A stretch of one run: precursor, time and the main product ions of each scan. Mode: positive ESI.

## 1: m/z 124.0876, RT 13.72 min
# m/z  интенсивность
108.079  1
124.088  100

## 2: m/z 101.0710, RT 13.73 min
# m/z  интенсивность
100.075  23
101.072  100

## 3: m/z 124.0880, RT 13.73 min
# m/z  интенсивность
96.047  4
124.087  100

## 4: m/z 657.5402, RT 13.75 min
# m/z  интенсивность
86.059  4
88.116  5
189.016  5
222.160  5
282.286  5
620.595  5
638.619  8
654.560  6
655.533  83
657.544  100

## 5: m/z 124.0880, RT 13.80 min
# m/z  интенсивность
123.093  9
124.039  32
124.088  100

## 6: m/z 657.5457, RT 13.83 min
# m/z  интенсивность
134.032  9
265.254  9
277.221  6
300.297  9
392.396  8
638.604  9
640.549  7
643.298  7
655.524  100
657.547  91

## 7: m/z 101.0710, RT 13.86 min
# m/z  интенсивность
100.075  11
101.070  100
101.107  4

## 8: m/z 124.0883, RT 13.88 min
# m/z  интенсивность
123.095  3
123.117  2
123.842  3
123.963  5
124.040  15
124.088  100

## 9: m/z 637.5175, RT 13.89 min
# m/z  интенсивность
111.118  1
330.255  13
331.260  3
332.256  1
499.453  2
625.221  1
634.464  1
634.508  2
635.502  4
637.518  100

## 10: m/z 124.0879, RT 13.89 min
# m/z  интенсивность
123.092  12
123.964  3
124.041  14
124.088  100

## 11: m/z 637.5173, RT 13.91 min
# m/z  интенсивность
177.164  2
330.254  18
331.262  3
434.405  2
447.390  2
571.505  2
591.008  2
634.446  2
635.527  3
637.517  100

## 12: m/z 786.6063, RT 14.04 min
# m/z  интенсивность
86.096  13
125.000  8
146.982  15
184.075  100
600.512  16
724.497  7
782.572  23
783.568  30
784.571  7
786.596  38

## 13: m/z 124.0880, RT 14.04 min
# m/z  интенсивность
83.059  3
124.088  100

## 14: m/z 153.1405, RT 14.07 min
# m/z  интенсивность
111.078  12
153.140  100

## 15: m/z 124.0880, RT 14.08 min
# m/z  интенсивность
122.968  3
123.093  14
123.966  2
124.040  13
124.088  100

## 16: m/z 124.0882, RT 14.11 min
# m/z  интенсивность
96.057  5
124.087  100

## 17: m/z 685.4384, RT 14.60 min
# m/z  интенсивность
90.975  1
103.116  1
587.477  1
617.515  8
618.513  6
619.511  2
664.450  2
669.821  1
683.545  4
685.439  100

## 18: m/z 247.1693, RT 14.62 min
# m/z  интенсивность
82.067  5
94.069  2
123.891  5
124.088  100
125.090  9
148.090  4
149.124  4
165.116  23
206.144  5
247.170  39

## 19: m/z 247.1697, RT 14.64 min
# m/z  интенсивность
123.055  3
124.088  100
125.074  3
125.093  21
137.121  3
159.093  4
165.111  9
189.115  3
206.141  15
247.169  38

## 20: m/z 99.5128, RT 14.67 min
# m/z  интенсивность
88.004  69
88.998  6
97.011  100
97.952  11
98.010  26

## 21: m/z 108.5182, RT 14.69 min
# m/z  интенсивность
76.942  11
87.004  100
90.901  14
93.009  18
96.009  70
97.008  39
98.015  63
101.008  13
105.019  30
106.016  35

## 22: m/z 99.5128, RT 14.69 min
# m/z  интенсивность
74.939  8
87.004  29
88.005  51
89.002  20
90.000  8
90.920  8
94.947  8
97.010  100
97.086  8
98.007  24

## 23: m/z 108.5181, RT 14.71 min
# m/z  интенсивность
86.005  6
87.004  100
90.945  7
95.011  7
96.010  63
97.011  11
98.012  27
104.035  6
105.015  8
106.018  7

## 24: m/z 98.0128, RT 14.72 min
# m/z  интенсивность
77.999  8
79.002  8
87.004  91
88.005  57
92.021  4
95.910  4
96.009  100
98.012  9

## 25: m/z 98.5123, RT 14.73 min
# m/z  интенсивность
77.997  13
86.007  17
87.003  77
88.002  12
89.001  12
91.107  6
95.015  11
96.008  51
96.964  7
97.010  100

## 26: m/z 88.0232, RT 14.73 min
# m/z  интенсивность
77.999  28
86.005  100

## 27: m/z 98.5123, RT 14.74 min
# m/z  интенсивность
77.997  8
79.000  7
86.006  7
87.004  100
88.006  25
90.947  15
92.947  11
95.015  13
96.010  95
97.010  52

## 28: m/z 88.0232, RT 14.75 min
# m/z  интенсивность
78.027  100
86.004  62

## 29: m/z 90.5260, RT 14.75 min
# m/z  интенсивность
79.019  11
82.996  5
87.004  100
88.005  6
88.023  15

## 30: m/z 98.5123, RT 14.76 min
# m/z  интенсивность
77.999  9
79.000  8
79.018  9
87.006  67
88.005  18
88.060  6
90.945  5
96.010  100
97.010  67

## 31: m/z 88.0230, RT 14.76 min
# m/z  интенсивность
86.009  100

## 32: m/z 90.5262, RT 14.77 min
# m/z  интенсивность
78.001  7
79.020  8
82.994  5
86.019  7
87.004  100
88.004  11
88.024  65
89.002  21

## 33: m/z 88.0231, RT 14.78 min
# m/z  интенсивность
78.001  40
82.998  27
86.006  100
88.019  28

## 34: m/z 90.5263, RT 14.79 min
# m/z  интенсивность
77.998  8
79.019  18
82.995  2
87.004  100
88.004  9
88.023  26
88.867  4
88.972  4

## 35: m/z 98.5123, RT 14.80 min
# m/z  интенсивность
77.998  5
79.000  2
86.005  22
86.978  5
87.004  100
95.012  5
95.030  4
95.976  4
96.009  81
97.009  29

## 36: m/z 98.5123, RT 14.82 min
# m/z  интенсивность
77.999  3
86.006  21
87.004  100
87.107  3
88.027  4
88.950  3
90.948  9
95.011  2
96.010  77
97.009  14

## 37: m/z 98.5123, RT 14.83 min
# m/z  интенсивность
77.997  4
80.050  2
82.998  4
86.007  11
86.893  3
87.004  100
90.950  4
95.012  5
96.009  100
97.010  7

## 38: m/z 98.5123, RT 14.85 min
# m/z  интенсивность
77.997  5
82.997  2
86.007  8
87.005  100
88.008  2
90.948  11
95.011  3
95.989  4
96.009  97
97.009  3

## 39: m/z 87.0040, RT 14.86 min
# m/z  интенсивность
74.996  18
80.010  6
84.016  100

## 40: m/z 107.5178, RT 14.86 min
# m/z  интенсивность
75.009  9
84.018  19
86.006  25
88.950  4
93.020  100
93.050  5
95.012  32
102.024  9
104.020  11
105.029  4

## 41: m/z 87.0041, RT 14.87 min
# m/z  интенсивность
75.008  18
84.015  80
87.005  100

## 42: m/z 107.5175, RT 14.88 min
# m/z  интенсивность
75.007  11
82.980  11
84.016  25
86.002  12
87.006  10
93.019  100
95.011  36
95.033  14
96.009  19
98.016  13

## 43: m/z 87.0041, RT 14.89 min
# m/z  интенсивность
75.008  34
84.016  55
87.004  100

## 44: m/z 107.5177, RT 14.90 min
# m/z  интенсивность
75.008  18
81.998  11
84.017  21
86.007  89
88.867  9
93.021  100
95.012  47
98.012  15
102.027  13
104.018  12

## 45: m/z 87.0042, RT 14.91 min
# m/z  интенсивность
75.011  42
77.001  64
80.016  42
84.013  100
85.007  48

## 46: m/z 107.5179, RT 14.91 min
# m/z  интенсивность
75.000  12
75.011  13
84.017  33
85.983  12
86.005  80
87.066  12
93.020  100
95.011  30
95.030  11
96.013  20

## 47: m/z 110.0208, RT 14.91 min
# m/z  интенсивность
77.999  7
87.004  100
95.011  6
96.010  85
97.012  4
98.015  4
99.014  35
99.947  5
105.015  9
108.019  4

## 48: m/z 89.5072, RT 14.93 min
# m/z  интенсивность
77.001  1
78.000  8
86.007  4
87.004  100
88.007  1

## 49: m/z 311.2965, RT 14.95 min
# m/z  интенсивность
97.102  54
133.100  24
135.116  40
149.133  43
247.245  100
248.900  33
265.254  54
266.912  36
284.929  25
285.281  25

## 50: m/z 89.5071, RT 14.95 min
# m/z  интенсивность
77.999  4
86.005  4
86.981  3
87.004  100
87.030  3
87.101  5
88.005  10

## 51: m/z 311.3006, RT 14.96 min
# m/z  интенсивность
83.086  23
95.087  22
97.102  31
135.117  41
149.133  29
163.150  22
245.226  42
247.243  100
265.254  97
266.913  36

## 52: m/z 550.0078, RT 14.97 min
# m/z  интенсивность
115.963  16
339.220  12
503.715  8
526.995  100
527.498  35
537.495  8
538.500  50
539.001  21
539.502  21
540.505  13

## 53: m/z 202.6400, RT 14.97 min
# m/z  интенсивность
116.975  20
118.944  21
136.957  44
159.946  23
159.970  16
177.958  100
177.981  35
178.974  32
195.967  98
200.998  17

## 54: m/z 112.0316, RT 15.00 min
# m/z  интенсивность
87.004  100
88.006  8
90.948  19
96.010  55
97.010  20
99.015  13
99.947  12
105.015  8
106.015  9
112.029  7

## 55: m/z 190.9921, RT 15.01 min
# m/z  интенсивность
112.032  15
116.964  15
127.983  14
133.967  31
134.970  17
148.990  53
162.995  25
164.986  100
165.985  26
189.120  19

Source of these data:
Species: Mus musculus
Mass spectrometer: maXis
Preparation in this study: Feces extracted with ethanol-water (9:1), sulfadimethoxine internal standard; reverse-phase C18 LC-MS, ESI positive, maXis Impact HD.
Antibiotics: none
Material: feces
Time: 11 months
Treatment: high-fat diet
Health: obese, CD8KO
Method: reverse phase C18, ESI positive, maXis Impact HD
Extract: ethanol-water (9:1)
Strain: C57Bl/6
Genotype: Cd8a knockout
Dataset: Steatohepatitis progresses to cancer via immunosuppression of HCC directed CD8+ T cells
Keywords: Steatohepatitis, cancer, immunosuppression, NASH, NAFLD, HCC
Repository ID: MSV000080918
